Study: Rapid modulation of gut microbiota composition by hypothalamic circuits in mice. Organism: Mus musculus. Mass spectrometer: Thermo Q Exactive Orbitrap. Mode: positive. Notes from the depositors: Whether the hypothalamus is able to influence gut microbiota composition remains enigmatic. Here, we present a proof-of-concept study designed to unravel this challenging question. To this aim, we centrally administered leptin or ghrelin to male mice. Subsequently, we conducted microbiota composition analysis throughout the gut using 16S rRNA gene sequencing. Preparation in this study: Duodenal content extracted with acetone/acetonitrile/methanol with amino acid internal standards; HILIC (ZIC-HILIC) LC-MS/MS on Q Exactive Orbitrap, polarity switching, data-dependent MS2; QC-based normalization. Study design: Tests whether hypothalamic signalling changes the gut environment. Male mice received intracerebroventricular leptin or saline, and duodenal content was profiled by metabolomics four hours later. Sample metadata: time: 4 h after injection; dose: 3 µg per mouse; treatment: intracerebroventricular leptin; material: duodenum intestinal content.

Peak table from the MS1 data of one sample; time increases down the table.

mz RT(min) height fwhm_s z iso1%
337.9807 11.59 1.5e5 16 - -
133.0001 11.59 1.3e5 16 - -
852.8521 11.59 1.3e5 13 - -
122.0579 11.59 7.9e4 19 - -
199.9906 11.65 1.7e6 16 - -
770.8506 11.65 1.5e6 16 1 15
376.9416 11.65 1.1e6 16 - -
838.8380 11.65 1.1e6 13 1 12
105.0453 11.65 7.3e5 19 - -
512.9166 11.65 5.5e5 16 - -
105.0375 11.65 4.1e5 16 - -
64.0027 11.65 3.4e5 19 - -
90.9728 11.65 3.2e5 16 - -
146.0188 11.65 3.1e5 16 - -
129.0659 11.65 2.8e5 13 - -
736.8575 11.65 2.8e5 13 - -
158.9553 11.65 2.4e5 13 - -
600.8822 11.65 2.2e5 13 - -
392.0337 11.65 2.2e5 13 - -
132.0083 11.65 1.9e5 22 - -
105.0482 11.65 1.9e5 16 - -
204.0356 11.65 1.4e5 22 - -
64.0113 11.65 1.4e5 13 - -
64.0215 11.65 1.4e5 13 - -
174.9380 11.65 1.1e5 26 - -
73.7334 11.65 9.9e4 13 - -
64.0071 11.65 8.6e4 13 - -
95.0563 11.65 4.9e4 238 - -
64.0178 11.70 1.0e6 19 - -
105.0385 11.70 7.3e5 19 - -
65.0130 11.70 6.6e5 13 - -
64.0021 11.70 4.7e5 26 - -
105.0144 11.70 3.0e5 19 - -
64.0189 11.70 2.8e5 16 - -
105.0734 11.70 2.5e5 57 - -
64.0130 11.70 1.7e5 22 - -
242.9253 11.70 1.2e5 22 - -
135.0027 11.70 1.1e5 19 - -
175.9542 11.70 1.0e5 19 - -
83.0579 11.75 4.6e5 45 - -
